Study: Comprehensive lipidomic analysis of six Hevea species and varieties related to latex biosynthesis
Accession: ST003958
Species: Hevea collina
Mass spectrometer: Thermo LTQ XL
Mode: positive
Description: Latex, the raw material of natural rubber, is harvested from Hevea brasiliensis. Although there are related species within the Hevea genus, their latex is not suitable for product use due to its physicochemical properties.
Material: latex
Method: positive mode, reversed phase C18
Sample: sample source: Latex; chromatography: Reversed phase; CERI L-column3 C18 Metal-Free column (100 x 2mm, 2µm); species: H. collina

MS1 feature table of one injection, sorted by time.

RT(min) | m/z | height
20.98 | 1035.7 | 7.1e3
20.98 | 978.7 | 6.5e3
20.98 | 977.7 | 6.4e3
21.03 | 995.7 | 6.3e3
21.03 | 1058.8 | 4.5e3
21.03 | 713.2 | 2.2e3
21.10 | 1044.8 | 6.8e3
21.10 | 1049.7 | 6.1e3
21.17 | 770.6 | 5.7e3
21.17 | 742.6 | 4.7e3
21.17 | 1042.8 | 3.1e3
21.23 | 790.4 | 4.8e3
21.23 | 445.1 | 4.7e3
21.23 | 747.6 | 4.5e3
21.30 | 1001.7 | 6.8e3
21.30 | 996.7 | 5.0e3
21.30 | 401.1 | 4.6e3
21.30 | 591.5 | 4.4e3
21.30 | 430.1 | 4.1e3
21.30 | 483.3 | 3.1e3
21.37 | 313.3 | 3.7e3
21.37 | 927.2 | 3.1e3
21.37 | 356.1 | 2.6e3
21.37 | 597.3 | 2.6e3
21.37 | 203.1 | 2.5e3
21.37 | 829.2 | 2.4e3
21.44 | 762.6 | 4.1e3
21.51 | 698.2 | 6.6e3
21.51 | 808.7 | 6.2e3
21.51 | 219.2 | 4.1e3
21.51 | 519.1 | 3.9e3
21.51 | 577.5 | 3.8e3
21.51 | 251.1 | 1.9e3
21.58 | 327.3 | 4.5e3
21.62 | 858.7 | 6.7e3
21.62 | 696.6 | 4.5e3
21.62 | 721.6 | 3.0e3
21.62 | 297.1 | 2.8e3
21.62 | 665.4 | 2.4e3
21.83 | 219.2 | 4.4e3
21.90 | 931.7 | 5.1e3
21.97 | 355.3 | 3.5e3
22.11 | 532.4 | 5.2e3
22.17 | 415.1 | 5.8e3
22.17 | 577.1 | 5.4e3
22.24 | 595.2 | 6.8e3
22.24 | 704.6 | 6.0e3
22.24 | 854.7 | 3.5e3
22.31 | 299.1 | 5.5e3
22.31 | 770.6 | 3.4e3
22.31 | 836.3 | 3.1e3
22.31 | 809.2 | 2.6e3
22.31 | 783.4 | 2.4e3
22.38 | 829.2 | 3.5e3
22.45 | 914.8 | 3.9e3
22.45 | 1012.4 | 2.8e3
22.51 | 789.6 | 4.6e3
22.51 | 1080.3 | 4.4e3
22.51 | 692.6 | 3.9e3
22.51 | 619.5 | 2.8e3
22.58 | 716.2 | 7.4e3
22.58 | 762.3 | 5.7e3
22.58 | 579.5 | 3.9e3
22.65 | 341.2 | 6.5e3
22.65 | 209.1 | 6.0e3
22.65 | 487.3 | 3.2e3
22.65 | 713.2 | 2.8e3
22.65 | 993.4 | 2.1e3
22.72 | 666.6 | 6.2e3
22.72 | 835.6 | 5.3e3
22.72 | 789.2 | 4.9e3
22.79 | 1038.6 | 4.8e3
22.85 | 223.1 | 6.1e3
22.85 | 297.1 | 3.3e3
22.85 | 1146.6 | 2.5e3
22.85 | 791.4 | 2.4e3
22.85 | 413.2 | 1.7e3
22.92 | 728.6 | 4.9e3
22.92 | 1003.8 | 4.4e3
22.92 | 885.3 | 3.8e3
22.92 | 1020.3 | 3.4e3
22.92 | 639.2 | 3.4e3
22.99 | 497.2 | 7.2e3
22.99 | 221.1 | 6.4e3
22.99 | 763.4 | 3.7e3
22.99 | 489.1 | 3.3e3
23.06 | 975.3 | 3.5e3
23.06 | 746.3 | 3.1e3
23.13 | 1011.5 | 7.0e3
23.20 | 519.2 | 6.3e3
23.20 | 790.4 | 6.0e3
23.20 | 928.3 | 3.8e3
23.38 | 745.3 | 7.3e3
23.47 | 808.2 | 6.9e3
23.64 | 341.1 | 7.2e3
23.71 | 299.1 | 6.1e3
23.71 | 430.1 | 5.9e3
23.71 | 1096.4 | 3.5e3
23.84 | 327.3 | 4.5e3
23.84 | 532.3 | 4.4e3
23.84 | 1012.5 | 3.0e3
23.91 | 905.2 | 3.1e3
23.91 | 949.2 | 2.7e3
23.98 | 929.8 | 6.8e3
24.05 | 721.6 | 7.2e3
24.05 | 790.4 | 5.8e3
24.05 | 829.2 | 2.9e3
24.18 | 1079.3 | 6.3e3
24.18 | 219.2 | 4.2e3
24.18 | 349.2 | 4.1e3
24.18 | 836.3 | 3.9e3
24.18 | 809.2 | 2.8e3
24.32 | 813.2 | 5.3e3
24.32 | 487.3 | 3.3e3
24.39 | 829.2 | 2.5e3
24.45 | 1076.8 | 6.8e3
24.45 | 221.1 | 4.9e3
24.45 | 1080.3 | 4.2e3
24.52 | 715.5 | 7.2e3
24.52 | 767.3 | 4.1e3
24.59 | 263.2 | 6.6e3
24.59 | 1012.7 | 6.3e3
24.59 | 1005.3 | 4.3e3
24.65 | 683.6 | 5.5e3
24.72 | 219.2 | 4.5e3
24.72 | 1031.5 | 4.0e3
24.79 | 993.7 | 6.4e3
24.79 | 503.1 | 5.2e3
24.85 | 641.5 | 7.3e3
24.85 | 790.4 | 6.8e3
24.85 | 249.1 | 6.1e3
24.85 | 519.2 | 6.0e3
24.92 | 281.1 | 5.8e3
24.92 | 928.3 | 4.1e3
24.92 | 993.4 | 3.1e3
24.99 | 1032.7 | 5.8e3
24.99 | 926.7 | 5.1e3
25.06 | 1060.8 | 6.4e3
25.13 | 415.2 | 5.2e3
26.43 | 221.1 | 6.6e3
27.03 | 920.8 | 6.9e3
27.10 | 503.1 | 6.0e3
27.23 | 862.8 | 5.7e3
27.50 | 537.5 | 7.4e3
27.50 | 503.1 | 5.8e3
27.57 | 331.2 | 7.1e3
27.57 | 888.8 | 6.4e3
27.57 | 947.8 | 6.3e3
27.63 | 746.3 | 4.7e3
27.77 | 885.3 | 6.5e3
27.84 | 249.1 | 6.5e3
27.84 | 988.9 | 4.6e3
27.97 | 864.8 | 6.5e3
27.97 | 1146.6 | 4.7e3
27.97 | 225.0 | 3.9e3
28.04 | 1010.8 | 6.8e3
28.04 | 793.2 | 6.3e3
28.04 | 209.1 | 6.2e3
28.04 | 519.1 | 3.8e3
28.11 | 926.3 | 4.1e3
28.17 | 1081.3 | 5.7e3
28.17 | 763.4 | 5.5e3
28.17 | 647.5 | 5.0e3
28.17 | 1002.3 | 4.1e3
28.24 | 579.5 | 7.4e3
28.24 | 327.2 | 5.4e3
28.31 | 991.8 | 5.3e3
28.37 | 687.2 | 6.9e3
28.37 | 790.3 | 4.7e3
28.44 | 1031.5 | 5.5e3
28.44 | 822.8 | 3.9e3
28.51 | 219.2 | 7.0e3
28.57 | 1012.5 | 4.4e3
28.64 | 894.8 | 6.5e3
28.64 | 596.2 | 4.7e3
28.71 | 597.3 | 5.9e3
28.71 | 249.1 | 5.6e3
28.77 | 221.1 | 6.8e3
28.77 | 369.1 | 4.9e3
28.84 | 281.1 | 7.4e3
28.84 | 1048.3 | 4.7e3
28.91 | 647.5 | 5.6e3
28.91 | 297.1 | 5.0e3
28.98 | 487.3 | 5.4e3
29.11 | 532.4 | 5.0e3
29.18 | 1485.4 | 7.0e3
29.18 | 295.1 | 5.8e3
29.25 | 746.3 | 5.7e3
29.31 | 213.9 | 2.9e3
29.38 | 763.4 | 5.9e3
29.38 | 790.3 | 5.4e3
29.38 | 431.3 | 5.2e3
29.38 | 1146.6 | 5.2e3
29.58 | 1583.5 | 6.5e3
29.58 | 978.9 | 6.4e3
29.65 | 355.3 | 3.8e3
29.78 | 503.1 | 7.3e3
29.78 | 1081.3 | 6.0e3
29.78 | 687.2 | 5.9e3
29.85 | 885.3 | 7.0e3
